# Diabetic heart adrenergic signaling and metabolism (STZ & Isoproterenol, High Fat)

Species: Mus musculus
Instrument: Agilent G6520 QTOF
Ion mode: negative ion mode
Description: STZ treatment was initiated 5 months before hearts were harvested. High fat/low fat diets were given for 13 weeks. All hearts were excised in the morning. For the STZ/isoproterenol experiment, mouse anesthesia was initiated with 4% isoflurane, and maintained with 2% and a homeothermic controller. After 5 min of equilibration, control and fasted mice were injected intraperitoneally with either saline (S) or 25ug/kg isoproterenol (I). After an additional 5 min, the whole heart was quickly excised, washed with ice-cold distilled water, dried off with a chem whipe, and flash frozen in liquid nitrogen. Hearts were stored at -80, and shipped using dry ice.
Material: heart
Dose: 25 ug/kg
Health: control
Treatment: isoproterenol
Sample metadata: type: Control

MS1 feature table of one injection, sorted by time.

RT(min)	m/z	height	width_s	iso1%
5.40	1089.642	8.1e2	36	-
5.42	341.061	1.6e3	4	-
5.43	961.608	2.7e3	55	-
5.43	306.039	8.2e2	36	-
5.43	282.065	8.1e2	8	-
5.45	436.082	1.7e3	31	-
5.45	212.052	1.6e3	7	-
5.45	241.082	1.4e3	8	-
5.45	501.232	1.2e3	10	-
5.45	478.067	1.2e3	13	-
5.45	287.145	1.0e3	30	-
5.45	683.568	8.0e2	11	-
5.47	1130.557	1.4e3	43	-
5.47	170.001	8.8e2	14	-
5.48	211.121	1.9e3	16	-
5.48	737.507	1.5e3	95	-
5.50	393.357	1.5e3	37	-
5.50	1112.951	1.2e3	269	-
5.50	88.120	1.2e3	12	-
5.52	535.134	3.2e3	32	-
5.52	962.613	1.9e3	46	-
5.52	832.598	1.4e3	44	-
5.52	407.136	1.1e3	21	-
5.52	113.048	8.0e2	22	-
5.53	1074.607	2.4e3	37	35
5.53	313.225	2.0e3	27	-
5.53	501.223	1.1e3	24	-
5.53	573.141	1.0e3	10	-
5.55	285.089	2.4e3	18	-
5.55	937.980	9.5e2	5	-
5.55	130.157	9.3e2	13	-
5.57	108.014	2.5e3	36	-
5.57	212.057	1.7e3	17	-
5.57	478.065	1.1e3	29	-
5.57	851.524	9.2e2	11	-
5.58	315.239	2.2e3	27	-
5.58	135.127	8.8e2	46	-
5.60	761.547	2.1e3	33	52
5.60	609.167	1.1e3	37	-
5.60	846.588	9.8e2	50	-
